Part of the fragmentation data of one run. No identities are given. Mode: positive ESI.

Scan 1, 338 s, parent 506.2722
Mz 355.2584 Int 100
Mz 373.2683 Int 72
Mz 105.0686 Int 13
Mz 81.0689 Int 12
Mz 119.0841 Int 12
Mz 213.1609 Int 11
Mz 145.0994 Int 11
Mz 95.0843 Int 10
Mz 159.1150 Int 10
Mz 107.0844 Int 9

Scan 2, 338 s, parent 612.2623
Mz 126.0203 Int 100
Mz 479.2591 Int 58
Mz 478.2564 Int 48
Mz 335.2336 Int 29
Mz 461.2484 Int 25
Mz 336.2356 Int 24
Mz 515.2786 Int 23
Mz 514.2752 Int 19
Mz 460.2461 Int 14
Mz 496.2643 Int 14

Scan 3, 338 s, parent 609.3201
Mz 166.0843 Int 100
Mz 148.0738 Int 62
Mz 168.0996 Int 53
Mz 293.1821 Int 42
Mz 301.1515 Int 39
Mz 150.0894 Int 38
Mz 291.1664 Int 33
Mz 108.0794 Int 32
Mz 484.2379 Int 23
Mz 347.1564 Int 18

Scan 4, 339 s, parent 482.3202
Mz 75.0254 Int 100
Mz 446.3044 Int 53
Mz 104.1057 Int 32
Mz 429.2937 Int 31
Mz 92.0517 Int 29
Mz 428.2916 Int 25
Mz 105.0687 Int 24
Mz 119.0843 Int 20
Mz 95.0845 Int 20
Mz 107.0841 Int 19

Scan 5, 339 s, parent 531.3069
Mz 86.0954 Int 100
Mz 126.0202 Int 35
Mz 478.2545 Int 34
Mz 531.2994 Int 34
Mz 335.2335 Int 27
Mz 85.0272 Int 26
Mz 303.1681 Int 23
Mz 460.2440 Int 23
Mz 496.2652 Int 13
Mz 93.0687 Int 13

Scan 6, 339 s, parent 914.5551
Mz 373.2680 Int 100
Mz 355.2578 Int 87
Mz 408.3079 Int 31
Mz 159.1145 Int 14
Mz 105.0689 Int 11
Mz 391.2787 Int 11
Mz 133.0996 Int 11
Mz 213.1609 Int 10
Mz 107.0841 Int 10
Mz 70.0643 Int 9

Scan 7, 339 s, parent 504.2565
Mz 371.2525 Int 100
Mz 353.2429 Int 44
Mz 105.0685 Int 35
Mz 424.3023 Int 35
Mz 93.0686 Int 30
Mz 95.0843 Int 27
Mz 145.0995 Int 26
Mz 159.1151 Int 22
Mz 107.0840 Int 21
Mz 119.0839 Int 20

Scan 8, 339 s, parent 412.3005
Mz 341.2429 Int 100
Mz 359.2530 Int 44
Mz 171.1147 Int 13
Mz 81.0688 Int 13
Mz 105.0686 Int 11
Mz 93.0688 Int 10
Mz 95.0844 Int 10
Mz 159.1144 Int 9
Mz 119.0840 Int 9
Mz 107.0842 Int 9

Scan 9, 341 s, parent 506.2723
Mz 373.2683 Int 100
Mz 355.2582 Int 98
Mz 107.0843 Int 19
Mz 119.0841 Int 16
Mz 105.0686 Int 16
Mz 95.0843 Int 14
Mz 145.0994 Int 13
Mz 81.0689 Int 13
Mz 133.0994 Int 13
Mz 159.1149 Int 13

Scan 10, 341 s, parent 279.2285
Mz 219.0540 Int 100
Mz 201.0438 Int 52
Mz 81.0689 Int 30
Mz 67.0535 Int 25
Mz 279.2283 Int 25
Mz 95.0843 Int 22
Mz 173.0492 Int 13
Mz 109.0998 Int 8
Mz 93.0686 Int 6
Mz 107.0842 Int 5

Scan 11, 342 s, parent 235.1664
Mz 86.0953 Int 100
Mz 217.1559 Int 35
Mz 58.0646 Int 4
Mz 121.0998 Int 3
Mz 133.0996 Int 3
Mz 119.0842 Int 2
Mz 105.0686 Int 2
Mz 147.1148 Int 2

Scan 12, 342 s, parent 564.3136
Mz 413.2991 Int 100
Mz 431.3098 Int 78
Mz 95.0843 Int 21
Mz 145.0993 Int 17
Mz 159.1149 Int 16
Mz 81.0688 Int 15
Mz 105.0686 Int 15
Mz 119.0839 Int 15
Mz 93.0689 Int 15
Mz 107.0841 Int 14

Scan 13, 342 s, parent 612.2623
Mz 126.0205 Int 100
Mz 479.2593 Int 72
Mz 478.2563 Int 64
Mz 514.2761 Int 39
Mz 515.2781 Int 37
Mz 336.2345 Int 32
Mz 335.2339 Int 31
Mz 208.0610 Int 24
Mz 460.2445 Int 21
Mz 497.2721 Int 20

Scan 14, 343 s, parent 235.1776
Mz 86.0953 Int 100
Mz 217.1559 Int 30
Mz 235.1767 Int 15
Mz 58.0646 Int 3
Mz 121.0998 Int 3
Mz 133.0996 Int 2
Mz 119.0840 Int 2
Mz 147.1148 Int 2
Mz 105.0684 Int 1

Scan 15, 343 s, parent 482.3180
Mz 75.0254 Int 100
Mz 104.1057 Int 46
Mz 92.0517 Int 22
Mz 446.3026 Int 19
Mz 411.2837 Int 18
Mz 184.0709 Int 15
Mz 428.2936 Int 12
Mz 86.0954 Int 10
Mz 429.2941 Int 10
Mz 95.0844 Int 8

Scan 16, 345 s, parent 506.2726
Mz 355.2585 Int 100
Mz 373.2687 Int 76
Mz 105.0688 Int 18
Mz 145.0997 Int 17
Mz 95.0843 Int 16
Mz 81.0689 Int 16
Mz 119.0844 Int 16
Mz 159.1147 Int 14
Mz 213.1615 Int 13
Mz 107.0844 Int 12

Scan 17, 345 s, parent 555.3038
Mz 85.0274 Int 100
Mz 555.3029 Int 80
Mz 60.0803 Int 16
Mz 91.0532 Int 10
Mz 144.1002 Int 10
Mz 105.0687 Int 9
Mz 84.0798 Int 9
Mz 67.0535 Int 8
Mz 119.0843 Int 8
Mz 130.0847 Int 8

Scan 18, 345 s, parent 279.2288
Mz 219.0541 Int 100
Mz 201.0439 Int 52
Mz 81.0689 Int 19
Mz 67.0535 Int 18
Mz 95.0843 Int 16
Mz 279.2277 Int 16
Mz 173.0494 Int 14
Mz 109.0999 Int 6
Mz 93.0688 Int 4
Mz 79.0532 Int 4

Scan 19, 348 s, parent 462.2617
Mz 462.2601 Int 100
Mz 126.0204 Int 94
Mz 337.2477 Int 60
Mz 84.0797 Int 37
Mz 209.1299 Int 26
Mz 105.0685 Int 26
Mz 319.2382 Int 24
Mz 81.0689 Int 22
Mz 145.0993 Int 22
Mz 157.0991 Int 21

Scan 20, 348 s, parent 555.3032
Mz 85.0274 Int 100
Mz 555.3023 Int 78
Mz 60.0803 Int 12
Mz 119.0841 Int 11
Mz 105.0684 Int 11
Mz 91.0531 Int 11
Mz 130.0849 Int 10
Mz 84.0798 Int 10
Mz 144.0999 Int 9
Mz 79.0533 Int 9

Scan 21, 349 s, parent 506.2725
Mz 355.2584 Int 100
Mz 373.2687 Int 81
Mz 107.0842 Int 22
Mz 119.0841 Int 22
Mz 81.0689 Int 20
Mz 105.0686 Int 20
Mz 95.0843 Int 19
Mz 93.0687 Int 18
Mz 145.0995 Int 17
Mz 133.0999 Int 13

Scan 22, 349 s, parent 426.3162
Mz 355.2583 Int 100
Mz 373.2685 Int 57
Mz 105.0686 Int 11
Mz 145.0992 Int 10
Mz 107.0842 Int 10
Mz 119.0842 Int 10
Mz 81.0688 Int 9
Mz 159.1147 Int 9
Mz 133.0995 Int 9
Mz 95.0843 Int 8

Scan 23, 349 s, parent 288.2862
Mz 288.2859 Int 100
Mz 106.0850 Int 28
Mz 57.0694 Int 22
Mz 88.0746 Int 20
Mz 71.0847 Int 13
Mz 70.0644 Int 10
Mz 85.1001 Int 7
Mz 228.2289 Int 3
Mz 69.0691 Int 1
Mz 53.0019 Int 1

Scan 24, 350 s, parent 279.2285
Mz 219.0541 Int 100
Mz 201.0439 Int 55
Mz 81.0689 Int 25
Mz 95.0844 Int 22
Mz 67.0535 Int 22
Mz 173.0492 Int 14
Mz 279.2275 Int 11
Mz 109.0999 Int 10
Mz 93.0687 Int 6
Mz 79.0532 Int 5

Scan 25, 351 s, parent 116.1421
Mz 116.1420 Int 100
Mz 74.0955 Int 51
Mz 70.0643 Int 11
Mz 72.0799 Int 2
Mz 58.0645 Int 1
Mz 57.0694 Int 1
Mz 53.0018 Int 1
Mz 98.0956 Int 1

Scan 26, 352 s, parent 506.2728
Mz 355.2582 Int 100
Mz 373.2685 Int 80
Mz 107.0843 Int 23
Mz 105.0685 Int 20
Mz 133.0995 Int 19
Mz 145.0996 Int 17
Mz 95.0843 Int 17
Mz 159.1145 Int 16
Mz 93.0687 Int 16
Mz 81.0687 Int 16

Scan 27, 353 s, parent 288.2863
Mz 288.2858 Int 100
Mz 106.0849 Int 32
Mz 57.0694 Int 24
Mz 88.0746 Int 21
Mz 71.0847 Int 14
Mz 70.0643 Int 12
Mz 85.1000 Int 5
Mz 102.0899 Int 1
Mz 270.2751 Int 1
Mz 58.0647 Int 1

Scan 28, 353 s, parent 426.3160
Mz 355.2582 Int 100
Mz 373.2685 Int 68
Mz 81.0689 Int 17
Mz 105.0685 Int 15
Mz 119.0840 Int 14
Mz 133.0997 Int 14
Mz 107.0841 Int 14
Mz 95.0843 Int 14
Mz 145.0994 Int 11
Mz 213.1612 Int 10

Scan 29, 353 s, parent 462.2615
Mz 462.2564 Int 100
Mz 126.0205 Int 81
Mz 337.2477 Int 60
Mz 75.0254 Int 32
Mz 209.1299 Int 26
Mz 81.0689 Int 24
Mz 319.2381 Int 21
Mz 157.0992 Int 21
Mz 119.0841 Int 21
Mz 95.0844 Int 20

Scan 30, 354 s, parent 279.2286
Mz 219.0541 Int 100
Mz 201.0439 Int 52
Mz 81.0688 Int 18
Mz 67.0535 Int 14
Mz 95.0843 Int 14
Mz 173.0493 Int 12
Mz 279.2271 Int 8
Mz 109.0999 Int 5
Mz 79.0532 Int 4
Mz 149.0216 Int 4

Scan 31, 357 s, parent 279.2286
Mz 219.0541 Int 100
Mz 201.0439 Int 50
Mz 81.0688 Int 21
Mz 95.0843 Int 20
Mz 67.0535 Int 16
Mz 173.0493 Int 14
Mz 279.2280 Int 10
Mz 109.0999 Int 9
Mz 93.0689 Int 5
Mz 121.0995 Int 5

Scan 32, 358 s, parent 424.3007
Mz 371.2529 Int 100
Mz 353.2427 Int 39
Mz 424.3015 Int 17
Mz 335.2324 Int 10
Mz 81.0688 Int 8
Mz 145.0995 Int 8
Mz 159.1148 Int 8
Mz 105.0684 Int 7
Mz 119.0841 Int 7
Mz 157.0995 Int 7

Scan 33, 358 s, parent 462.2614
Mz 462.2601 Int 100
Mz 126.0204 Int 85
Mz 337.2481 Int 51
Mz 209.1299 Int 27
Mz 319.2371 Int 23
Mz 95.0844 Int 21
Mz 159.1149 Int 20
Mz 105.0686 Int 20
Mz 81.0688 Int 20
Mz 119.0841 Int 18

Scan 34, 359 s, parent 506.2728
Mz 355.2584 Int 100
Mz 373.2686 Int 77
Mz 95.0843 Int 15
Mz 81.0688 Int 15
Mz 119.0841 Int 15
Mz 105.0685 Int 14
Mz 159.1147 Int 14
Mz 145.0993 Int 14
Mz 107.0843 Int 13
Mz 93.0688 Int 11

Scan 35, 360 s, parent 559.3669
Mz 523.3457 Int 100
Mz 84.0796 Int 53
Mz 541.3585 Int 48
Mz 377.2433 Int 15
Mz 130.0846 Int 12
Mz 255.1668 Int 10
Mz 85.0273 Int 9
Mz 93.0686 Int 9
Mz 95.0847 Int 9
Mz 86.0952 Int 8

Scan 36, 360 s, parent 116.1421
Mz 116.1420 Int 100
Mz 74.0955 Int 50
Mz 70.0643 Int 11
Mz 72.0799 Int 1
Mz 98.0952 Int 1
Mz 57.0692 Int 1

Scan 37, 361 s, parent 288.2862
Mz 288.2859 Int 100
Mz 106.0849 Int 30
Mz 88.0746 Int 25
Mz 57.0694 Int 15
Mz 70.0643 Int 15
Mz 71.0846 Int 9
Mz 85.1001 Int 5
Mz 62.0593 Int 1
Mz 270.2744 Int 1
Mz 128.9729 Int 1

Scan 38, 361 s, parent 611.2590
Mz 478.2564 Int 100
Mz 126.0205 Int 67
Mz 335.2323 Int 53
Mz 514.2772 Int 41
Mz 460.2475 Int 27
Mz 496.2647 Int 22
Mz 317.2232 Int 18
Mz 208.0609 Int 17
Mz 157.0993 Int 15
Mz 227.1400 Int 13

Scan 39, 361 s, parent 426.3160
Mz 355.2581 Int 100
Mz 373.2684 Int 55
Mz 119.0840 Int 11
Mz 145.0993 Int 11
Mz 213.1609 Int 11
Mz 159.1148 Int 10
Mz 107.0842 Int 10
Mz 95.0843 Int 9
Mz 105.0686 Int 9
Mz 81.0688 Int 9

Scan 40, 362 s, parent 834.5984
Mz 355.2583 Int 100
Mz 373.2684 Int 72
Mz 426.3156 Int 26
Mz 213.1609 Int 12
Mz 145.0994 Int 10
Mz 107.0841 Int 9
Mz 105.0686 Int 8
Mz 147.1150 Int 8
Mz 199.1453 Int 8
Mz 159.1148 Int 8

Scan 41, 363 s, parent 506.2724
Mz 355.2583 Int 100
Mz 373.2684 Int 76
Mz 145.0993 Int 19
Mz 81.0689 Int 17
Mz 159.1150 Int 16
Mz 107.0843 Int 15
Mz 95.0844 Int 15
Mz 105.0686 Int 15
Mz 119.0842 Int 14
Mz 133.0992 Int 13

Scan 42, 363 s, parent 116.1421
Mz 116.1420 Int 100
Mz 74.0955 Int 54
Mz 70.0643 Int 11
Mz 72.0798 Int 2
Mz 58.0646 Int 1

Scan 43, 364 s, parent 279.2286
Mz 219.0541 Int 100
Mz 201.0438 Int 49
Mz 81.0688 Int 18
Mz 67.0535 Int 17
Mz 95.0843 Int 16
Mz 173.0493 Int 14
Mz 279.2276 Int 13
Mz 109.0998 Int 7
Mz 93.0687 Int 6
Mz 79.0533 Int 6

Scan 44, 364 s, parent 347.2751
Mz 279.2281 Int 100
Mz 81.0688 Int 87
Mz 95.0843 Int 74
Mz 67.0535 Int 66
Mz 109.0998 Int 39
Mz 69.0691 Int 29
Mz 93.0687 Int 28
Mz 261.2178 Int 27
Mz 79.0532 Int 22
Mz 121.0997 Int 21

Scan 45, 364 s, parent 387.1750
Mz 105.0686 Int 100
Mz 72.0799 Int 17
Mz 369.3423 Int 12
Mz 352.3159 Int 10
Mz 95.0843 Int 4
Mz 79.0532 Int 4
Mz 93.0687 Int 3
Mz 55.0539 Int 3
Mz 81.0690 Int 3
Mz 121.0635 Int 2

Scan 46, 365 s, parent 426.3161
Mz 355.2584 Int 100
Mz 373.2685 Int 58
Mz 145.0993 Int 12
Mz 107.0843 Int 11
Mz 105.0687 Int 11
Mz 159.1147 Int 10
Mz 213.1609 Int 10
Mz 119.0841 Int 9
Mz 95.0845 Int 9
Mz 133.0996 Int 9

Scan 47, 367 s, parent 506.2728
Mz 355.2584 Int 100
Mz 373.2677 Int 83
Mz 95.0841 Int 22
Mz 107.0841 Int 17
Mz 81.0689 Int 17
Mz 159.1151 Int 16
Mz 121.0997 Int 16
Mz 133.0995 Int 15
Mz 145.0993 Int 15
Mz 105.0685 Int 14

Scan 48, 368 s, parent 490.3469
Mz 177.1616 Int 100
Mz 455.3108 Int 79
Mz 86.0954 Int 53
Mz 121.0997 Int 52
Mz 95.0842 Int 38
Mz 473.3216 Int 34
Mz 107.0844 Int 32
Mz 93.0689 Int 29
Mz 105.0687 Int 27
Mz 145.0994 Int 26

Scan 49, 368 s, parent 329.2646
Mz 279.2282 Int 100
Mz 81.0689 Int 73
Mz 95.0843 Int 71
Mz 67.0535 Int 54
Mz 69.0691 Int 31
Mz 93.0688 Int 31
Mz 109.0999 Int 29
Mz 55.0538 Int 21
Mz 79.0533 Int 21
Mz 293.2069 Int 20

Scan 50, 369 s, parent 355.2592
Mz 355.2581 Int 100
Mz 107.0843 Int 23
Mz 105.0686 Int 16
Mz 95.0842 Int 15
Mz 119.0840 Int 15
Mz 93.0687 Int 14
Mz 81.0687 Int 13
Mz 133.0995 Int 12
Mz 145.0994 Int 12
Mz 159.1149 Int 12

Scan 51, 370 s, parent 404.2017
Mz 105.0686 Int 100
Mz 121.0633 Int 36
Mz 93.0687 Int 19
Mz 69.0327 Int 14
Mz 147.0634 Int 6
Mz 83.0480 Int 5
Mz 85.0273 Int 5
Mz 129.0531 Int 4
Mz 91.0532 Int 4
Mz 79.0533 Int 4

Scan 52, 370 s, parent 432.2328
Mz 105.0686 Int 100
Mz 121.0633 Int 25
Mz 93.0686 Int 11
Mz 69.0328 Int 7
Mz 387.1742 Int 5
Mz 79.0533 Int 5
Mz 267.1184 Int 4
Mz 91.0532 Int 3
Mz 95.0844 Int 3
Mz 147.0638 Int 3

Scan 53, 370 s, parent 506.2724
Mz 355.2583 Int 100
Mz 373.2686 Int 84
Mz 105.0684 Int 26
Mz 81.0689 Int 25
Mz 119.0841 Int 21
Mz 145.0997 Int 20
Mz 107.0842 Int 17
Mz 93.0688 Int 16
Mz 159.1149 Int 16
Mz 91.0531 Int 15

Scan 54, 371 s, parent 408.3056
Mz 355.2583 Int 100
Mz 373.2685 Int 41
Mz 105.0688 Int 18
Mz 107.0842 Int 18
Mz 81.0688 Int 15
Mz 145.0995 Int 14
Mz 119.0840 Int 13
Mz 95.0844 Int 13
Mz 133.0995 Int 11
Mz 93.0687 Int 11

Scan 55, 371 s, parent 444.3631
Mz 85.0273 Int 100
Mz 444.3652 Int 59
Mz 60.0802 Int 12
Mz 388.1797 Int 10
Mz 95.0846 Int 5
Mz 370.1734 Int 4
Mz 81.0690 Int 4
Mz 83.0845 Int 4
Mz 69.0691 Int 4
Mz 121.1003 Int 3

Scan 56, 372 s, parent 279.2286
Mz 219.0540 Int 100
Mz 201.0437 Int 53
Mz 173.0490 Int 15
Mz 81.0688 Int 10
Mz 279.2273 Int 10
Mz 67.0535 Int 9
Mz 95.0843 Int 8
Mz 109.0998 Int 4
Mz 171.0331 Int 3
Mz 95.0478 Int 3

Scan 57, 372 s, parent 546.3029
Mz 413.2996 Int 100
Mz 395.2888 Int 50
Mz 119.0840 Int 17
Mz 107.0844 Int 15
Mz 81.0689 Int 14
Mz 95.0842 Int 14
Mz 159.1150 Int 11
Mz 93.0686 Int 11
Mz 133.0995 Int 11
Mz 157.0995 Int 10

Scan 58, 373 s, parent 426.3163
Mz 355.2583 Int 100
Mz 373.2684 Int 59
Mz 145.0994 Int 14
Mz 95.0843 Int 14
Mz 105.0686 Int 14
Mz 81.0689 Int 12
Mz 107.0841 Int 12
Mz 147.1150 Int 11
Mz 119.0841 Int 11
Mz 159.1147 Int 10

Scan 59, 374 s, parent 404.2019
Mz 105.0686 Int 100
Mz 121.0633 Int 36
Mz 93.0687 Int 27
Mz 69.0326 Int 12
Mz 79.0531 Int 6
Mz 81.0689 Int 6
Mz 83.0482 Int 5
Mz 129.0529 Int 5
Mz 147.0633 Int 5
Mz 91.0530 Int 5

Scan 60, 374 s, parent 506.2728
Mz 355.2583 Int 100
Mz 373.2678 Int 80
Mz 93.0687 Int 20
Mz 107.0841 Int 19
Mz 95.0843 Int 19
Mz 105.0686 Int 17
Mz 145.0991 Int 15
Mz 159.1149 Int 15
Mz 81.0689 Int 14
Mz 133.0996 Int 14

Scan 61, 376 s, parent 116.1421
Mz 116.1419 Int 100
Mz 74.0955 Int 51
Mz 70.0643 Int 11
Mz 72.0799 Int 2
Mz 98.0953 Int 1
Mz 53.0017 Int 1
Mz 57.0694 Int 1
Mz 60.0803 Int 1
Mz 88.1108 Int 1

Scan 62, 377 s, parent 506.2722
Mz 355.2585 Int 100
Mz 373.2688 Int 87
Mz 105.0686 Int 20
Mz 81.0689 Int 19
Mz 93.0687 Int 17
Mz 107.0841 Int 17
Mz 91.0531 Int 16
Mz 67.0535 Int 16
Mz 95.0846 Int 15
Mz 145.0996 Int 14

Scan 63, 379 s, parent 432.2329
Mz 105.0686 Int 100
Mz 119.0841 Int 33
Mz 121.0633 Int 27
Mz 135.0792 Int 14
Mz 107.0843 Int 13
Mz 414.2614 Int 11
Mz 69.0327 Int 10
Mz 93.0686 Int 10
Mz 91.0530 Int 10
Mz 133.0996 Int 7

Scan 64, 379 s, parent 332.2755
Mz 251.1972 Int 100
Mz 81.0688 Int 79
Mz 95.0843 Int 62
Mz 109.0998 Int 46
Mz 67.0534 Int 40
Mz 219.1714 Int 38
Mz 121.0998 Int 34
Mz 297.2010 Int 30
Mz 201.1609 Int 30
Mz 139.0732 Int 29

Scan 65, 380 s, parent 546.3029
Mz 413.2993 Int 100
Mz 466.3470 Int 54
Mz 395.2903 Int 36
Mz 159.1145 Int 16
Mz 145.0993 Int 13
Mz 81.0690 Int 10
Mz 95.0843 Int 9
Mz 119.0842 Int 9
Mz 448.3364 Int 8
Mz 109.0998 Int 8

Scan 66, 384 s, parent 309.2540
Mz 309.2535 Int 100
Mz 145.0993 Int 50
Mz 149.1306 Int 16
Mz 107.0843 Int 11
Mz 81.0688 Int 11
Mz 93.0687 Int 10
Mz 105.0686 Int 10
Mz 201.1613 Int 10
Mz 199.1457 Int 9
Mz 95.0844 Int 9

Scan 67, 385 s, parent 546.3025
Mz 413.2989 Int 100
Mz 466.3467 Int 56
Mz 395.2891 Int 42
Mz 145.0997 Int 13
Mz 159.1151 Int 13
Mz 81.0688 Int 12
Mz 107.0841 Int 11
Mz 119.0842 Int 11
Mz 97.1000 Int 10
Mz 67.0535 Int 10

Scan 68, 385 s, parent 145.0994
Mz 121.9647 Int 100
Mz 145.0994 Int 81
Mz 62.9284 Int 39
Mz 105.0684 Int 15
Mz 130.0764 Int 12
Mz 100.1106 Int 12
Mz 117.0682 Int 10
Mz 103.9543 Int 5
Mz 91.0532 Int 4
Mz 143.0842 Int 3

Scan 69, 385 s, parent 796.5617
Mz 389.2632 Int 100
Mz 371.2532 Int 62
Mz 325.2483 Int 55
Mz 391.2790 Int 52
Mz 145.0994 Int 37
Mz 147.1150 Int 36
Mz 309.2534 Int 30
Mz 406.2896 Int 30
Mz 373.2689 Int 19
Mz 355.2586 Int 17

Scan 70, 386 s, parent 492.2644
Mz 333.1763 Int 100
Mz 91.0531 Int 33
Mz 58.0647 Int 28
Mz 86.0953 Int 27
Mz 174.0892 Int 19
Mz 492.2634 Int 13
Mz 287.1717 Int 12
Mz 69.0690 Int 11
Mz 243.1466 Int 9
Mz 289.1518 Int 9

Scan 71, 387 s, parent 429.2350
Mz 429.2342 Int 100
Mz 331.1636 Int 19
Mz 81.0688 Int 15
Mz 114.0899 Int 13
Mz 84.0799 Int 13
Mz 69.0692 Int 12
Mz 95.0844 Int 12
Mz 72.0797 Int 10
Mz 107.0840 Int 10
Mz 142.0845 Int 9

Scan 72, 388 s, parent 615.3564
Mz 162.0529 Int 100
Mz 208.0579 Int 89
Mz 464.2618 Int 42
Mz 126.0204 Int 41
Mz 462.2615 Int 28
Mz 482.2714 Int 22
Mz 355.2578 Int 21
Mz 463.2634 Int 20
Mz 500.2834 Int 19
Mz 190.0473 Int 17

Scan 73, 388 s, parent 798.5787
Mz 391.2791 Int 100
Mz 373.2684 Int 38
Mz 309.2538 Int 35
Mz 355.2591 Int 27
Mz 145.0994 Int 27
Mz 538.5116 Int 13
Mz 337.2478 Int 9
Mz 149.1308 Int 8
Mz 199.1459 Int 7
Mz 81.0688 Int 6

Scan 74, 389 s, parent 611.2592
Mz 478.2565 Int 100
Mz 126.0206 Int 88
Mz 335.2318 Int 53
Mz 514.2763 Int 51
Mz 460.2490 Int 30
Mz 496.2658 Int 30
Mz 208.0612 Int 27
Mz 95.0844 Int 19
Mz 183.1147 Int 18
Mz 105.0684 Int 18

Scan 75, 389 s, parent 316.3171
Mz 316.3168 Int 100
Mz 106.0849 Int 32
Mz 88.0746 Int 24
Mz 70.0643 Int 15
Mz 57.0694 Int 15
Mz 71.0847 Int 10
Mz 85.1002 Int 5
Mz 298.3079 Int 1
Mz 280.2324 Int 1
Mz 55.0540 Int 1

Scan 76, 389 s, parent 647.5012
Mz 279.2282 Int 100
Mz 297.2385 Int 82
Mz 95.0844 Int 53
Mz 81.0689 Int 53
Mz 67.0535 Int 40
Mz 109.0999 Int 27
Mz 261.2176 Int 20
Mz 93.0688 Int 19
Mz 69.0690 Int 17
Mz 121.0996 Int 17

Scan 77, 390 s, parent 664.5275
Mz 297.2387 Int 100
Mz 279.2280 Int 97
Mz 81.0688 Int 69
Mz 95.0844 Int 69
Mz 67.0535 Int 46
Mz 109.0998 Int 36
Mz 315.2497 Int 26
Mz 121.0996 Int 26
Mz 261.2176 Int 26
Mz 69.0691 Int 25

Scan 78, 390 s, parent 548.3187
Mz 397.3050 Int 100
Mz 415.3148 Int 89
Mz 81.0688 Int 25
Mz 145.0990 Int 24
Mz 95.0842 Int 22
Mz 109.0999 Int 18
Mz 107.0842 Int 17
Mz 119.0841 Int 17
Mz 105.0686 Int 17
Mz 159.1149 Int 16

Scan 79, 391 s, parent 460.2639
Mz 119.0841 Int 100
Mz 135.0787 Int 18
Mz 107.0842 Int 14
Mz 415.2055 Int 7
Mz 69.0327 Int 5
Mz 91.0531 Int 4
Mz 281.1353 Int 3
Mz 83.0480 Int 2
Mz 149.0942 Int 2
Mz 129.0527 Int 2

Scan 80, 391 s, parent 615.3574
Mz 162.0529 Int 100
Mz 208.0579 Int 98
Mz 126.0205 Int 40
Mz 355.2588 Int 34
Mz 464.2617 Int 33
Mz 146.0582 Int 33
Mz 190.0477 Int 25
Mz 462.2605 Int 24
Mz 463.2653 Int 20
Mz 482.2720 Int 19

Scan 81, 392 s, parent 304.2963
Mz 91.0531 Int 100
Mz 304.2960 Int 96
Mz 58.0647 Int 34
Mz 212.2346 Int 24
Mz 65.0378 Int 1

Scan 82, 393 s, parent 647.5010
Mz 279.2282 Int 100
Mz 297.2386 Int 78
Mz 81.0689 Int 57
Mz 95.0843 Int 56
Mz 67.0535 Int 45
Mz 109.0999 Int 32
Mz 261.2177 Int 21
Mz 69.0691 Int 19
Mz 93.0688 Int 19
Mz 121.0996 Int 16

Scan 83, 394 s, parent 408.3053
Mz 355.2583 Int 100
Mz 373.2685 Int 42
Mz 145.0992 Int 25
Mz 81.0688 Int 19
Mz 105.0686 Int 18
Mz 309.2540 Int 17
Mz 133.0992 Int 15
Mz 95.0842 Int 14
Mz 93.0686 Int 14
Mz 107.0844 Int 14

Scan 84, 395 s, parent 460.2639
Mz 119.0841 Int 100
Mz 135.0789 Int 23
Mz 107.0842 Int 16
Mz 149.0943 Int 13
Mz 415.2049 Int 8
Mz 91.0533 Int 7
Mz 151.0737 Int 6
Mz 81.0689 Int 6
Mz 95.0844 Int 6
Mz 93.0686 Int 6

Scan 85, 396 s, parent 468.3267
Mz 355.2581 Int 100
Mz 93.0689 Int 19
Mz 373.2687 Int 18
Mz 145.0997 Int 16
Mz 81.0688 Int 15
Mz 105.0687 Int 15
Mz 95.0844 Int 15
Mz 468.3253 Int 14
Mz 107.0844 Int 14
Mz 159.1152 Int 13

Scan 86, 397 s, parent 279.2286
Mz 219.0541 Int 100
Mz 201.0438 Int 53
Mz 81.0688 Int 42
Mz 95.0843 Int 37
Mz 67.0535 Int 35
Mz 279.2281 Int 29
Mz 109.0998 Int 17
Mz 173.0494 Int 14
Mz 93.0687 Int 12
Mz 69.0691 Int 11

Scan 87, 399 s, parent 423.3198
Mz 149.0942 Int 100
Mz 189.1251 Int 32
Mz 133.0994 Int 12
Mz 105.0685 Int 11
Mz 405.3056 Int 10
Mz 121.0995 Int 10
Mz 93.0687 Int 9
Mz 81.0689 Int 7
Mz 119.0839 Int 6
Mz 114.0900 Int 6

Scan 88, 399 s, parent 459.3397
Mz 149.0943 Int 100
Mz 189.1251 Int 18
Mz 121.0995 Int 13
Mz 81.0688 Int 12
Mz 151.0741 Int 12
Mz 93.0686 Int 11
Mz 95.0844 Int 10
Mz 105.0687 Int 9
Mz 109.0998 Int 8
Mz 107.0842 Int 7

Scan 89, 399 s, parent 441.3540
Mz 441.3527 Int 100
Mz 72.0799 Int 29
Mz 149.0943 Int 16
Mz 114.1012 Int 15
Mz 67.0535 Int 11
Mz 79.0532 Int 10
Mz 91.0531 Int 10
Mz 93.0688 Int 9
Mz 105.0687 Int 8
Mz 81.0688 Int 7

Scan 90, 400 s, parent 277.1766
Mz 137.0580 Int 100
Mz 81.0689 Int 40
Mz 277.1762 Int 14
Mz 109.0634 Int 13
Mz 111.0427 Int 12
Mz 79.0532 Int 9
Mz 55.0174 Int 9
Mz 67.0534 Int 9
Mz 231.1713 Int 8
Mz 93.0688 Int 8

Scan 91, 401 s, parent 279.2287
Mz 219.0542 Int 100
Mz 201.0439 Int 47
Mz 81.0689 Int 39
Mz 67.0535 Int 32
Mz 95.0844 Int 30
Mz 279.2279 Int 24
Mz 173.0492 Int 13
Mz 109.0999 Int 12
Mz 93.0687 Int 10
Mz 69.0691 Int 8

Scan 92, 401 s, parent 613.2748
Mz 462.2614 Int 100
Mz 126.0204 Int 80
Mz 480.2716 Int 56
Mz 498.2815 Int 41
Mz 337.2477 Int 38
Mz 209.1299 Int 24
Mz 319.2378 Int 19
Mz 516.2931 Int 17
Mz 208.0612 Int 16
Mz 227.1403 Int 15

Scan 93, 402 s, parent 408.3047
Mz 355.2581 Int 100
Mz 373.2679 Int 62
Mz 119.0842 Int 24
Mz 81.0688 Int 23
Mz 95.0844 Int 23
Mz 145.0994 Int 22
Mz 93.0686 Int 20
Mz 105.0685 Int 18
Mz 159.1147 Int 17
Mz 309.2523 Int 16

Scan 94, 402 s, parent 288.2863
Mz 106.0850 Int 100
Mz 288.2862 Int 73
Mz 88.0746 Int 67
Mz 70.0643 Int 24
Mz 57.0694 Int 16
Mz 227.1980 Int 14
Mz 71.0847 Int 9
Mz 85.1003 Int 5
Mz 270.2757 Int 3
Mz 270.2399 Int 3

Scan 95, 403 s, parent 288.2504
Mz 106.0850 Int 100
Mz 88.0746 Int 66
Mz 70.0643 Int 22
Mz 57.0695 Int 18
Mz 288.2507 Int 16
Mz 227.1978 Int 16
Mz 71.0847 Int 8
Mz 85.1002 Int 4
Mz 95.0844 Int 3
Mz 270.2756 Int 3

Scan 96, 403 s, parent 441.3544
Mz 441.3538 Int 100
Mz 149.0944 Int 66
Mz 72.0799 Int 32
Mz 70.0643 Int 20
Mz 114.1012 Int 18
Mz 67.0536 Int 16
Mz 93.0689 Int 15
Mz 105.0688 Int 15
Mz 91.0532 Int 15
Mz 95.0844 Int 14

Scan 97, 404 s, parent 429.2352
Mz 429.2351 Int 100
Mz 69.0691 Int 13
Mz 149.0943 Int 12
Mz 81.0688 Int 11
Mz 331.1658 Int 10
Mz 105.0686 Int 10
Mz 91.0530 Int 10
Mz 135.0787 Int 9
Mz 86.0953 Int 8
Mz 95.0844 Int 8

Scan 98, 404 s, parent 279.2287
Mz 219.0541 Int 100
Mz 201.0438 Int 55
Mz 81.0688 Int 32
Mz 67.0535 Int 26
Mz 95.0843 Int 26
Mz 279.2281 Int 20
Mz 173.0492 Int 13
Mz 109.0998 Int 10
Mz 69.0690 Int 8
Mz 93.0686 Int 7

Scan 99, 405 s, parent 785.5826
Mz 357.2738 Int 100
Mz 81.0688 Int 15
Mz 95.0843 Int 13
Mz 107.0842 Int 12
Mz 339.2634 Int 11
Mz 135.1151 Int 11
Mz 121.0996 Int 9
Mz 147.1149 Int 9
Mz 93.0687 Int 9
Mz 109.0998 Int 9

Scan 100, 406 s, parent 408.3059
Mz 355.2583 Int 100
Mz 373.2685 Int 46
Mz 337.2480 Int 31
Mz 408.3040 Int 11
Mz 107.0842 Int 11
Mz 119.0843 Int 9
Mz 81.0689 Int 9
Mz 95.0843 Int 9
Mz 121.0999 Int 8
Mz 145.0996 Int 8

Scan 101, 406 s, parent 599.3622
Mz 146.0583 Int 100
Mz 192.0632 Int 79
Mz 355.2586 Int 27
Mz 174.0528 Int 25
Mz 81.0689 Int 4
Mz 145.0997 Int 4
Mz 159.1146 Int 3
Mz 95.0842 Int 3
Mz 162.0529 Int 3
Mz 93.0688 Int 3

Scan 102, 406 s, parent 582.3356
Mz 146.0582 Int 100
Mz 192.0631 Int 58
Mz 174.0528 Int 24
Mz 355.2583 Int 19
Mz 145.0992 Int 3
Mz 95.0844 Int 3
Mz 159.1153 Int 2
Mz 93.0688 Int 2
Mz 199.1455 Int 2
Mz 119.0840 Int 2

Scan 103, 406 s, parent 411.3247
Mz 358.2772 Int 100
Mz 357.2738 Int 48
Mz 84.0797 Int 26
Mz 81.0688 Int 24
Mz 95.0843 Int 23
Mz 107.0843 Int 16
Mz 93.0688 Int 15
Mz 109.1000 Int 14
Mz 135.1151 Int 14
Mz 119.0840 Int 14

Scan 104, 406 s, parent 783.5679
Mz 373.2688 Int 100
Mz 355.2587 Int 65
Mz 357.2741 Int 64
Mz 391.2786 Int 54
Mz 309.2535 Int 53
Mz 145.0994 Int 43
Mz 337.2474 Int 22
Mz 107.0843 Int 18
Mz 81.0690 Int 15
Mz 149.1311 Int 15

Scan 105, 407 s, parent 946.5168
Mz 287.1715 Int 100
Mz 116.0692 Int 73
Mz 86.0953 Int 55
Mz 243.1460 Int 46
Mz 120.0794 Int 41
Mz 271.1405 Int 32
Mz 315.1662 Int 31
Mz 70.0643 Int 27
Mz 259.1772 Int 25
Mz 263.1358 Int 23

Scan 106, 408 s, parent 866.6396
Mz 457.3251 Int 100
Mz 357.2738 Int 93
Mz 149.0942 Int 33
Mz 95.0843 Int 17
Mz 375.2843 Int 16
Mz 107.0842 Int 15
Mz 410.3209 Int 15
Mz 119.0840 Int 14
Mz 81.0689 Int 14
Mz 109.0998 Int 13

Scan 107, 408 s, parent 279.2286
Mz 219.0541 Int 100
Mz 201.0438 Int 54
Mz 81.0689 Int 23
Mz 95.0843 Int 22
Mz 67.0535 Int 20
Mz 279.2281 Int 18
Mz 173.0494 Int 13
Mz 109.0998 Int 9
Mz 93.0687 Int 6
Mz 69.0691 Int 6

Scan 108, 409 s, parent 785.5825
Mz 357.2739 Int 100
Mz 81.0688 Int 13
Mz 95.0844 Int 13
Mz 339.2636 Int 12
Mz 135.1151 Int 10
Mz 107.0842 Int 10
Mz 121.0997 Int 9
Mz 109.0999 Int 9
Mz 93.0687 Int 8
Mz 147.1150 Int 8

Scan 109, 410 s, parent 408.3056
Mz 355.2582 Int 100
Mz 373.2686 Int 56
Mz 337.2479 Int 33
Mz 408.3059 Int 13
Mz 145.0993 Int 12
Mz 107.0842 Int 12
Mz 159.1151 Int 11
Mz 133.0994 Int 11
Mz 81.0689 Int 11
Mz 213.1613 Int 10

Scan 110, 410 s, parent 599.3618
Mz 146.0582 Int 100
Mz 192.0631 Int 71
Mz 174.0530 Int 30
Mz 355.2579 Int 28
Mz 95.0844 Int 6
Mz 105.0688 Int 5
Mz 145.0994 Int 5
Mz 93.0688 Int 4
Mz 81.0689 Int 4
Mz 147.1149 Int 4

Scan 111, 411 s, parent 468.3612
Mz 104.1057 Int 100
Mz 184.0711 Int 87
Mz 86.0953 Int 43
Mz 397.3048 Int 30
Mz 415.3158 Int 28
Mz 124.9983 Int 23
Mz 60.0803 Int 15
Mz 81.0690 Int 9
Mz 95.0843 Int 8
Mz 450.2946 Int 8

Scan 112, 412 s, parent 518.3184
Mz 104.1057 Int 100
Mz 184.0711 Int 90
Mz 86.0953 Int 47
Mz 518.3176 Int 32
Mz 124.9984 Int 27
Mz 60.0802 Int 15
Mz 500.3067 Int 8
Mz 71.0720 Int 5
Mz 98.9829 Int 4
Mz 67.0534 Int 3

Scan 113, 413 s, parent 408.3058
Mz 355.2581 Int 100
Mz 373.2685 Int 59
Mz 337.2471 Int 29
Mz 107.0843 Int 16
Mz 95.0844 Int 14
Mz 159.1147 Int 14
Mz 213.1612 Int 13
Mz 408.3025 Int 13
Mz 133.0992 Int 12
Mz 81.0687 Int 11

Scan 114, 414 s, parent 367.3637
Mz 86.0953 Int 100
Mz 367.3648 Int 75
Mz 69.0691 Int 14
Mz 350.3375 Int 9
Mz 55.0538 Int 7
Mz 67.0535 Int 6
Mz 308.2927 Int 6
Mz 83.0846 Int 6
Mz 81.0689 Int 5
Mz 95.0843 Int 5

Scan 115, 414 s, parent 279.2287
Mz 219.0541 Int 100
Mz 201.0439 Int 54
Mz 81.0689 Int 15
Mz 173.0493 Int 14
Mz 95.0843 Int 14
Mz 67.0535 Int 13
Mz 279.2279 Int 10
Mz 109.0998 Int 5
Mz 93.0688 Int 4
Mz 121.1000 Int 3

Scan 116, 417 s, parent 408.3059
Mz 355.2581 Int 100
Mz 373.2685 Int 46
Mz 337.2481 Int 27
Mz 95.0844 Int 14
Mz 107.0840 Int 11
Mz 145.0994 Int 11
Mz 133.0997 Int 10
Mz 105.0685 Int 10
Mz 93.0687 Int 10
Mz 159.1149 Int 9

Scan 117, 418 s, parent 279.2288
Mz 219.0541 Int 100
Mz 201.0438 Int 53
Mz 81.0689 Int 18
Mz 95.0843 Int 15
Mz 173.0493 Int 15
Mz 67.0535 Int 14
Mz 279.2279 Int 13
Mz 109.0999 Int 6
Mz 79.0531 Int 4
Mz 95.0477 Int 4

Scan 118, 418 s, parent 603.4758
Mz 279.2283 Int 100
Mz 297.2384 Int 90
Mz 81.0689 Int 62
Mz 95.0843 Int 57
Mz 67.0535 Int 48
Mz 109.0999 Int 29
Mz 69.0690 Int 27
Mz 121.0997 Int 25
Mz 93.0686 Int 20
Mz 55.0538 Int 19

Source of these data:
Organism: Mus musculus
Mass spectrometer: Q Exactive
Strain: C57BL/6J
Material: feces
Method: Q Exactive
Title: Hyperglycemic Gut Antibiotic Resilience
